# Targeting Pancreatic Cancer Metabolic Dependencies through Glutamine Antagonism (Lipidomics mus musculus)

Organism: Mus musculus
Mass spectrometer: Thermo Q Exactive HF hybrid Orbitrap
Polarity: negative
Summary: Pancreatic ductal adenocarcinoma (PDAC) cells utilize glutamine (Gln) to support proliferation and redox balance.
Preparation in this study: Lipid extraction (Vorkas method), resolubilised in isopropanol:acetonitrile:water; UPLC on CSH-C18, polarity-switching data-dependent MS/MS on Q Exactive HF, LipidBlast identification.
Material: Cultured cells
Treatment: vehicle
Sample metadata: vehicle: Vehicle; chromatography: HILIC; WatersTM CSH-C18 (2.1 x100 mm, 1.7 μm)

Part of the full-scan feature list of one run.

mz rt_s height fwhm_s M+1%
818.592 833 1.6e7 7 48
750.545 833 5.0e6 7 47
804.577 833 1.6e6 7 47
900.595 833 1.0e6 7 47
794.548 833 4.2e5 7 44
821.567 833 4.1e5 9 41
886.580 833 3.5e5 7 47
849.587 833 2.7e5 9 39
832.548 833 2.5e5 7 54
744.555 833 1.9e5 7 46
852.613 833 1.0e5 9 -
982.598 833 9.4e4 9 68
760.530 833 9.4e4 5 -
818.172 833 8.7e4 7 -
976.582 833 7.7e4 7 -
876.551 833 7.4e4 9 51
505.375 835 1.8e6 36 29
776.561 835 1.1e6 8 50
463.328 835 6.8e5 18 24
491.359 835 6.1e5 67 29
764.581 835 2.7e5 6 -
587.508 835 8.8e4 39 43
903.571 835 8.0e4 10 48
815.629 835 7.7e4 6 48
844.608 837 1.2e7 8 51
868.608 837 1.2e6 9 48
377.273 837 2.9e5 346 20
449.312 837 2.4e5 46 27
740.524 837 1.7e5 7 50
792.553 837 1.2e5 8 34
419.320 837 1.1e5 46 25
854.592 837 1.0e5 9 64
840.577 837 8.9e4 7 39
615.539 837 8.2e4 64 39
830.593 839 1.4e6 8 48
367.358 839 1.4e6 6 22
790.597 839 9.8e5 8 47
926.611 839 7.7e5 8 53
828.614 839 5.8e5 6 52
852.634 839 4.8e5 4 51
894.624 839 4.3e5 6 50
820.564 839 3.6e5 6 -
912.596 839 3.3e5 6 49
847.582 839 3.1e5 8 50
623.490 839 1.8e5 6 -
736.530 839 1.3e5 6 -
770.571 839 1.2e5 8 49
1008.615 839 9.7e4 6 62
1631.203 839 8.1e4 6 -
994.598 839 7.9e4 8 84
596.527 840 4.1e6 5 39
582.511 840 1.7e6 5 38
536.505 840 8.4e5 5 36
774.566 840 4.4e5 6 42
748.529 840 3.8e5 8 47
766.539 840 3.2e5 6 38
620.537 840 2.9e5 5 41
628.516 840 1.9e5 5 48
612.521 840 1.7e5 5 -
792.746 840 1.2e5 5 -
626.537 840 8.6e4 5 -
599.501 841 5.1e6 6 37
572.482 841 3.0e6 6 35
701.513 841 2.3e5 9 28
365.267 841 2.0e5 67 -
696.488 841 1.6e5 6 57
840.613 841 1.1e5 6 56
762.545 841 1.1e5 6 55
816.613 843 2.9e5 7 50
712.529 843 1.2e5 6 -
876.611 843 8.7e4 9 46
878.650 845 1.6e5 10 56
826.598 845 1.6e5 6 50
725.533 845 1.4e5 6 -
806.593 845 1.4e5 7 -
716.524 847 3.2e6 6 43
798.528 847 3.4e5 6 41
736.530 847 2.4e5 6 48
686.514 847 2.2e5 6 38
738.546 847 1.5e5 6 56
801.502 847 9.4e4 8 40
774.483 847 7.7e4 6 -
766.540 849 7.8e6 6 47
848.543 849 7.3e5 6 46
851.517 849 1.6e5 6 -
824.499 849 1.4e5 5 46
930.547 849 1.4e5 5 -
891.598 849 1.2e5 10 55
625.516 849 9.9e4 4 -
834.527 849 8.9e4 6 60
764.561 849 8.0e4 7 -
856.608 849 7.6e4 9 44
742.540 851 5.3e6 6 46
792.555 851 5.5e5 6 50
824.543 851 4.8e5 6 45
827.518 851 1.1e5 7 55
800.499 851 9.0e4 7 -
906.546 851 8.8e4 6 44
776.582 852 5.1e5 7 46
878.629 852 1.8e5 6 56
726.545 853 4.6e5 8 48
814.597 853 8.8e4 13 53
598.517 855 6.6e5 7 39
595.542 855 3.5e5 7 38
688.529 855 2.6e5 6 45
880.645 855 2.5e5 6 51
571.498 855 1.8e5 7 40
581.527 855 1.4e5 7 39
802.598 856 2.8e6 6 49
854.629 856 5.4e5 9 52
788.582 856 3.1e5 6 51
884.601 856 2.4e5 6 57
842.592 856 1.8e5 9 47
738.545 856 1.5e5 6 -
805.572 856 1.5e5 6 -
870.587 856 1.0e5 6 61
840.613 856 7.5e4 9 46
774.545 858 1.2e6 6 51
750.545 858 7.2e5 9 49
870.624 858 4.5e5 7 55
852.613 858 2.5e5 6 55
816.577 858 2.2e5 7 51
714.545 858 1.6e5 7 52
856.548 858 1.1e5 6 -
778.597 859 2.6e6 6 48
601.516 859 1.9e6 5 39
574.497 859 9.9e5 5 36
724.529 859 9.5e5 6 45
828.613 859 6.3e5 13 52
832.608 859 6.0e5 8 51
858.624 859 3.3e5 7 52
764.582 859 2.8e5 6 40
860.601 859 2.3e5 6 56
846.584 859 8.7e4 6 -
855.660 859 8.2e4 5 67
598.542 860 1.6e6 5 38
584.526 860 6.1e5 5 40
538.520 860 2.7e5 5 -
862.571 862 1.2e5 8 54
804.613 864 1.5e7 6 50
790.598 864 1.4e6 8 46
886.616 864 1.2e6 6 46
807.587 864 4.8e5 9 43
872.600 864 4.1e5 8 45
730.576 864 2.1e5 6 42
968.619 864 1.6e5 8 57
782.564 864 1.3e5 4 50
445.354 864 1.2e5 76 26
954.604 864 1.1e5 8 55
889.591 864 1.1e5 9 48
805.019 864 7.8e4 6 50
962.602 864 7.3e4 8 50
752.561 865 1.6e6 7 49
776.561 865 8.0e5 6 48
854.628 865 5.2e5 6 50
830.629 867 4.7e6 7 52
778.576 867 7.6e5 8 52
816.613 867 4.9e5 7 47
912.632 867 4.4e5 6 55
880.645 867 1.7e5 6 58
898.616 867 1.4e5 6 56
834.563 867 1.2e5 8 49
768.556 868 3.4e5 7 47
860.579 868 7.3e4 6 -
700.529 870 5.7e6 7 43
782.532 870 5.6e5 7 47
730.540 870 4.6e5 6 47
1263.831 870 2.0e5 4 71
896.640 870 1.6e5 7 59
864.536 870 1.2e5 7 48
750.545 871 2.6e6 6 47
870.624 871 3.8e5 6 47
832.548 871 2.5e5 6 48
785.507 871 1.7e5 7 43
758.488 871 1.1e5 6 -
756.556 871 9.5e4 6 46
768.517 871 8.3e4 10 -
835.523 871 7.9e4 6 -
763.525 871 7.6e4 6 -
726.545 873 1.5e6 12 45
808.548 873 1.7e5 12 50
792.613 874 1.3e5 7 43
676.529 874 1.0e5 7 -
702.545 877 6.5e6 6 43
784.548 877 6.1e5 6 46
820.608 877 3.9e5 6 42
787.523 877 1.7e5 7 44
760.503 877 1.1e5 6 44
765.541 877 1.0e5 6 45
866.551 877 9.7e4 6 54
770.532 877 9.0e4 6 57
728.561 878 3.6e6 8 46
752.560 878 1.4e6 6 47
817.645 878 5.4e5 6 48
810.564 878 3.2e5 6 48
599.490 878 1.5e5 5 -
740.561 878 1.5e5 6 46
834.564 878 1.3e5 6 51
813.538 878 7.3e4 8 51
846.624 880 7.1e6 6 52
872.639 880 1.5e6 7 53
832.608 880 7.6e5 6 53
928.627 880 5.5e5 6 59
778.576 880 4.4e5 6 50
849.598 880 2.8e5 7 48
822.580 880 2.4e5 7 45
914.611 880 2.1e5 6 55
794.571 880 1.8e5 5 66
858.624 880 1.4e5 7 48
954.642 880 1.2e5 7 49
766.576 880 8.7e4 6 71
1010.630 880 8.4e4 6 53
772.587 880 8.1e4 6 -
869.676 881 1.8e6 6 56
768.555 881 7.2e5 4 52
855.660 881 1.8e5 6 -
951.679 881 1.5e5 6 64
675.521 881 1.3e5 6 54
845.632 881 7.6e4 6 -
843.661 883 1.2e6 6 53
625.505 883 7.7e5 6 42
925.664 883 1.4e5 6 42
611.489 883 1.4e5 6 41
829.645 883 1.3e5 6 46
792.613 883 7.8e4 6 -
651.521 886 8.9e5 5 42
818.629 886 3.3e5 8 49
856.644 886 1.9e5 17 54
637.506 886 1.8e5 5 36
627.477 886 8.7e4 7 50
882.660 887 8.5e4 7 52
898.656 888 9.9e4 9 51
744.556 891 7.2e6 6 45
596.527 891 3.9e6 6 40
599.501 891 1.5e6 6 35
582.511 891 1.5e6 6 36
826.559 891 7.5e5 6 50
572.482 891 5.5e5 6 38
770.571 891 2.8e5 6 48
627.532 891 2.2e5 6 31
714.545 891 2.2e5 6 38
829.533 891 2.0e5 6 52
802.514 891 1.8e5 6 42
845.676 891 1.6e5 7 53
908.562 891 1.4e5 6 55
753.564 891 1.3e5 7 -
807.552 891 1.2e5 6 46
624.558 891 1.1e5 6 -
812.544 891 1.0e5 6 45
840.658 891 9.0e4 5 51
894.547 891 7.7e4 6 56
819.661 893 1.2e5 5 -
794.571 893 9.5e4 5 -
817.617 893 8.2e4 6 -
844.608 894 1.4e5 7 50
677.537 894 1.1e5 7 42
671.548 896 4.5e5 5 41
679.564 896 2.0e5 5 41
657.532 896 1.4e5 5 47
647.503 896 1.4e5 5 -
674.522 896 1.2e5 5 41
871.692 896 1.2e5 12 60
653.548 896 9.6e4 7 34
676.589 896 7.7e4 5 51
652.545 896 7.6e4 5 -
857.676 897 4.1e5 5 53
754.577 898 4.1e5 7 50
716.561 898 2.1e5 5 39
395.389 898 1.4e5 8 27
839.686 898 1.4e5 5 49
856.645 898 1.3e5 7 52
816.614 898 8.8e4 7 -
830.629 900 5.3e5 7 51
780.592 900 1.9e5 7 52
778.577 900 1.9e5 7 46
831.661 900 1.4e5 5 51
646.565 902 4.6e5 5 42
752.561 902 3.2e5 5 50
632.549 902 8.7e4 5 -
806.629 904 5.6e5 5 50
639.521 904 7.6e4 5 41
626.548 905 6.7e5 7 42
623.574 905 3.5e5 7 38
858.660 905 3.1e5 12 51
599.530 905 1.7e5 7 44
609.558 905 1.4e5 7 40
832.645 906 2.0e6 7 52
818.629 906 2.7e5 7 54
780.592 906 2.4e5 5 53
914.648 906 2.1e5 7 56
685.542 906 1.3e5 5 47
835.619 906 1.2e5 8 45
808.601 906 1.1e5 8 63
900.633 906 1.0e5 7 50
665.537 906 7.3e4 5 43
754.577 909 3.2e5 7 50
886.701 910 7.9e4 5 -
728.561 912 1.4e6 5 47
810.565 912 1.6e5 5 48
659.527 912 7.4e4 6 45
610.542 913 1.6e5 6 40
613.517 913 1.1e5 4 40
687.579 915 1.1e5 6 -
677.537 915 1.0e5 8 48
871.692 916 6.8e6 6 55
857.676 916 7.5e5 6 51
953.695 916 6.1e5 6 62
847.647 916 3.5e5 6 83
874.659 916 3.1e5 9 45
939.679 916 2.4e5 6 51
1035.698 916 1.2e5 6 40
693.579 916 9.9e4 6 45
797.655 916 9.8e4 6 52
1021.682 916 8.5e4 6 58
956.668 916 8.2e4 6 52
929.651 916 7.5e4 6 -
730.576 918 1.3e6 8 47
900.670 918 2.1e5 6 51
812.580 918 1.3e5 8 48
930.654 918 7.8e4 8 43
845.676 919 4.1e6 6 52
529.462 919 1.2e6 10 38
831.661 919 4.4e5 6 50
927.679 919 4.2e5 6 53
821.631 919 2.2e5 6 51
913.663 919 1.6e5 6 54
661.542 919 1.4e5 5 37
687.557 921 2.0e5 5 48
611.526 921 1.1e5 5 37
756.592 922 2.9e5 13 51
627.521 922 2.1e5 5 35
653.537 923 1.4e6 6 44
703.553 923 4.7e5 6 47
639.521 923 2.7e5 6 44
629.492 923 1.2e5 6 51
782.608 923 1.0e5 7 46
689.537 923 9.0e4 10 -
679.552 925 1.2e6 7 47
665.537 925 2.8e5 7 43
656.511 925 1.3e5 6 23
655.508 925 1.2e5 7 -
682.527 927 1.1e5 7 42
872.640 927 8.0e4 8 55
868.690 928 6.4e5 7 59
871.664 928 3.5e5 4 50
844.645 928 3.2e5 6 -
854.674 928 8.5e4 9 64
873.707 929 7.6e5 7 55
780.592 929 9.3e4 5 44
955.711 929 8.0e4 5 59
950.693 929 7.5e4 5 59
842.673 931 1.3e6 6 49
845.648 931 6.2e5 6 49
818.629 931 5.7e5 6 50
828.658 931 1.8e5 6 62
782.652 931 1.2e5 6 45
624.558 932 7.4e6 6 41
627.532 932 3.4e6 6 38
610.542 932 2.5e6 6 40
600.513 932 1.1e6 6 40
847.692 932 6.9e5 6 49
655.564 932 3.1e5 10 25
652.589 932 1.8e5 6 34
724.520 932 9.1e4 6 -
929.695 932 7.5e4 6 57
707.595 934 2.7e6 6 46
704.621 934 1.6e6 5 50
680.576 934 1.2e6 5 -
699.579 934 1.1e6 6 44
690.605 934 5.8e5 5 47
685.563 934 3.1e5 6 45
675.534 934 2.6e5 5 -
702.554 934 2.3e5 5 43
644.599 934 1.7e5 5 43
728.632 934 1.2e5 5 49
885.708 934 8.7e4 7 53
804.582 935 9.9e4 6 61
681.579 937 1.5e6 7 40
678.605 937 7.0e5 5 46
654.561 937 5.6e5 5 -
859.692 937 5.2e5 5 47
664.589 937 2.5e5 5 44
656.556 937 1.7e5 8 47
618.584 937 9.2e4 5 44
527.447 938 1.8e5 13 37
705.569 939 1.7e5 7 49
834.661 941 1.7e5 5 49
870.706 941 7.8e4 5 -
860.676 942 3.4e5 7 57
886.692 942 1.8e5 6 54
844.690 943 1.7e5 6 58
847.664 943 1.2e5 7 44
820.645 943 1.1e5 8 48
667.553 943 9.2e4 7 37
657.580 945 1.0e5 7 -
654.580 946 2.1e5 8 41
756.593 946 1.7e5 7 53
727.622 946 1.3e5 6 42
651.606 946 1.0e5 8 43
695.595 948 3.8e5 6 48
